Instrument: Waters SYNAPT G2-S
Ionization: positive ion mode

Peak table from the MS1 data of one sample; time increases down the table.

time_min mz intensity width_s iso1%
5.32 191.144 1.7e3 23 -
5.32 190.933 1.5e3 89 -
5.32 151.923 1.1e3 85 -
5.32 149.060 6.9e2 53 -
5.32 141.984 5.2e2 150 -
5.32 217.105 4.7e2 82 -
5.32 209.928 4.6e2 70 -
5.32 201.956 4.5e2 65 -
5.38 235.170 2.4e3 20 -
5.38 435.199 1.2e3 28 -
5.38 399.162 8.3e2 40 -
5.38 158.962 7.1e2 157 -
5.38 319.151 5.7e2 57 -
5.46 144.993 7.9e2 85 -
5.46 209.939 6.8e2 70 -
5.52 175.075 2.8e3 32 -
5.52 199.021 2.7e3 16 -
5.52 133.065 2.3e3 25 -
5.52 407.130 2.3e3 25 -
5.52 456.183 1.3e3 13 -
5.60 473.199 3.1e3 32 -
5.60 431.186 2.7e3 28 -
5.60 425.141 2.2e3 32 -
5.60 137.096 2.0e3 24 -
5.60 487.137 1.7e3 25 -
5.60 126.972 1.1e3 183 -
5.60 171.150 6.0e2 77 -
5.65 239.059 1.6e3 40 -
5.65 341.148 1.5e3 29 -
5.65 245.077 1.2e3 28 -
5.65 317.119 1.1e3 17 -
5.65 225.147 8.5e2 24 -
5.65 187.127 4.3e2 37 -
5.73 172.976 2.5e3 32 -
5.73 367.174 2.0e3 32 -
5.73 233.114 1.7e3 33 -
5.73 165.128 1.3e3 32 -
5.73 385.186 1.3e3 25 -
5.73 195.116 1.2e3 25 -
5.73 123.117 9.1e2 20 -
5.79 114.067 3.3e3 17 -
5.79 129.068 2.8e3 34 -
5.79 227.128 2.3e3 20 -
5.79 203.143 2.2e3 20 -
5.79 211.131 2.1e3 20 -
5.79 419.084 1.8e3 12 -
5.79 447.160 1.4e3 58 -
5.79 167.071 1.3e3 29 -
5.79 648.152 1.1e3 15 -
5.85 191.143 2.2e3 79 -
5.85 209.116 2.2e3 58 -
5.85 301.075 1.1e3 191 -
5.85 115.965 7.6e2 159 -
5.93 530.249 2.0e3 17 -
5.93 471.219 1.5e3 50 -
5.93 194.118 1.1e3 122 -
5.99 423.164 2.9e3 17 -
5.99 327.168 2.3e3 41 -
5.99 309.133 2.0e3 20 -
5.99 169.102 1.9e3 83 -
5.99 202.086 1.7e3 24 -
5.99 120.081 1.7e3 37 -
5.99 433.187 1.7e3 32 -
5.99 236.169 1.6e3 29 -
5.99 247.133 1.6e3 51 -
5.99 187.112 1.5e3 51 -
5.99 449.141 1.5e3 13 -
5.99 596.254 1.4e3 37 -
5.99 488.247 1.1e3 24 -
6.07 203.179 3.5e3 22 -
6.07 165.091 3.3e3 21 -
6.07 324.181 2.9e3 46 -
6.07 168.102 1.8e3 37 -
6.07 245.116 1.7e3 17 -
6.07 207.138 1.4e3 32 -
6.13 221.154 2.9e3 71 -
6.13 433.144 1.7e3 36 -
6.13 397.255 1.6e3 46 -
6.13 309.189 1.4e3 17 -
6.21 311.146 2.7e3 16 -
6.21 117.070 2.6e3 67 -
6.21 161.060 1.6e3 46 -
6.21 355.173 1.2e3 21 -
6.27 509.122 3.3e3 16 -
6.27 373.274 3.0e3 50 -
6.27 297.221 2.4e3 58 -
6.27 363.178 2.4e3 50 -
6.27 219.138 2.2e3 75 -
6.27 233.154 1.9e3 54 -
6.27 499.214 1.7e3 41 -
6.27 351.141 1.6e3 21 -
6.27 379.175 1.4e3 50 -
6.27 121.065 1.3e3 62 -
6.33 177.128 3.4e3 21 -
6.33 553.261 3.1e3 12 -
6.33 237.110 2.9e3 38 -
6.33 149.133 2.8e3 67 -
6.33 128.063 2.5e3 80 -
6.33 229.123 2.5e3 25 -
6.33 141.070 2.3e3 41 -
